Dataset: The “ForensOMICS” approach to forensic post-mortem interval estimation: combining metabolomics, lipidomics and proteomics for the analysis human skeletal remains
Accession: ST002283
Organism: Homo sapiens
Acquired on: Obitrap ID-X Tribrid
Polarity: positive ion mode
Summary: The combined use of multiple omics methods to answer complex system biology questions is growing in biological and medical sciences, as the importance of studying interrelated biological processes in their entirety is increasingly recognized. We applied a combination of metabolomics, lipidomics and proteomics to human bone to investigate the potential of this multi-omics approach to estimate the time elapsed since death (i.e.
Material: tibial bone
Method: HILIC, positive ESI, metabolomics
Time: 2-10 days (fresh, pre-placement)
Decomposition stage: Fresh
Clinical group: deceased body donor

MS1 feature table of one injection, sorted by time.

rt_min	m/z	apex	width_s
2.29	402.2689	1.1e5	3
2.30	527.3287	2.2e5	5
2.30	732.5087	2.1e5	4
2.30	624.4540	2.0e5	5
2.30	493.6491	1.4e5	3
2.30	643.9059	1.3e5	4
2.30	201.1092	1.2e5	4
2.30	696.9818	1.1e5	4
2.30	194.1170	1.0e5	7
2.30	533.3397	9.1e4	8
2.30	395.3045	8.6e4	6
2.30	851.5791	7.8e4	5
2.30	267.1796	6.6e4	6
2.30	740.4623	6.4e4	20
2.30	318.2783	6.2e4	3
2.30	384.2953	5.8e4	19
2.31	549.3418	2.0e5	5
2.31	776.5349	1.9e5	3
2.31	687.4305	1.8e5	4
2.31	755.0234	1.6e5	4
2.31	718.4924	1.3e5	3
2.31	874.0931	1.1e5	5
2.31	446.2950	1.0e5	5
2.31	215.1020	9.6e4	6
2.31	577.8669	9.5e4	4
2.31	588.4057	8.0e4	8
2.31	356.3517	8.0e4	7
2.31	675.4707	7.3e4	7
2.31	229.1040	6.9e4	2
2.31	632.1057	6.8e4	5
2.31	445.2875	6.8e4	18
2.31	467.3002	6.2e4	10
2.31	199.1072	6.1e4	7
2.31	988.1780	5.9e4	4
2.31	230.1381	5.4e4	3
2.33	955.6531	8.5e4	8
2.34	955.1516	2.7e5	7
2.34	798.5475	1.1e5	6
2.34	603.4162	1.1e5	7
2.34	741.0080	9.1e4	6
2.34	873.5910	7.7e4	7
2.34	490.3211	7.7e4	4
2.35	643.1132	2.0e5	7
2.35	264.2315	9.0e4	4
2.35	660.1204	6.3e4	4
2.36	219.1737	8.6e4	8
2.36	366.2249	3.0e5	4
2.36	244.2053	2.2e5	3
2.36	286.2732	1.3e5	3
2.36	285.1301	8.0e4	4
2.36	763.0201	7.2e4	3
2.36	553.0518	6.7e4	2
2.36	895.6053	5.5e4	4
2.37	672.1298	3.6e5	6
2.37	594.4438	2.6e5	21
2.37	326.2317	1.7e5	10
2.37	567.7269	1.4e5	4
2.37	571.3545	1.4e5	3
2.37	820.5607	1.4e5	5
2.37	785.0335	1.2e5	3
2.37	993.7464	1.1e5	22
2.37	389.3009	8.5e4	9
2.37	690.9949	7.8e4	18
2.37	842.5733	7.8e4	4
2.37	784.5319	7.7e4	4
2.37	617.7566	7.4e4	8
2.37	511.3261	7.1e4	16
2.37	722.5079	6.7e4	20
2.37	668.9820	6.5e4	10
2.37	597.4122	6.3e4	3
2.37	789.6099	6.2e4	7
2.37	833.6366	5.4e4	11
2.38	229.1905	7.6e4	6
2.38	227.1383	7.2e4	10
2.38	632.4317	6.5e4	3
2.38	537.5340	6.5e4	21
2.38	877.6623	5.2e4	6
2.39	273.1437	1.8e5	3
2.39	295.1256	7.8e4	3
2.39	864.5856	7.1e4	3
2.39	443.3394	5.2e4	4
2.40	672.4639	1.3e5	6
2.40	459.4877	1.1e5	2
2.40	582.4024	8.6e4	4
2.40	696.8178	7.1e4	3
2.40	567.3602	6.8e4	14
2.40	597.0781	6.0e4	4
2.40	469.8614	5.5e4	15
2.40	372.3470	4.8e4	3
2.41	494.3182	5.4e4	8
2.42	725.8333	1.5e5	5
2.42	282.0739	9.1e4	3
2.42	593.3681	6.9e4	5
2.42	213.1228	6.2e4	13
2.42	250.1430	5.4e4	3
2.43	344.2425	3.0e5	6
2.43	904.6905	2.5e5	25
2.43	550.4177	2.1e5	14
2.43	684.5604	2.0e5	9
2.43	772.6125	2.0e5	20
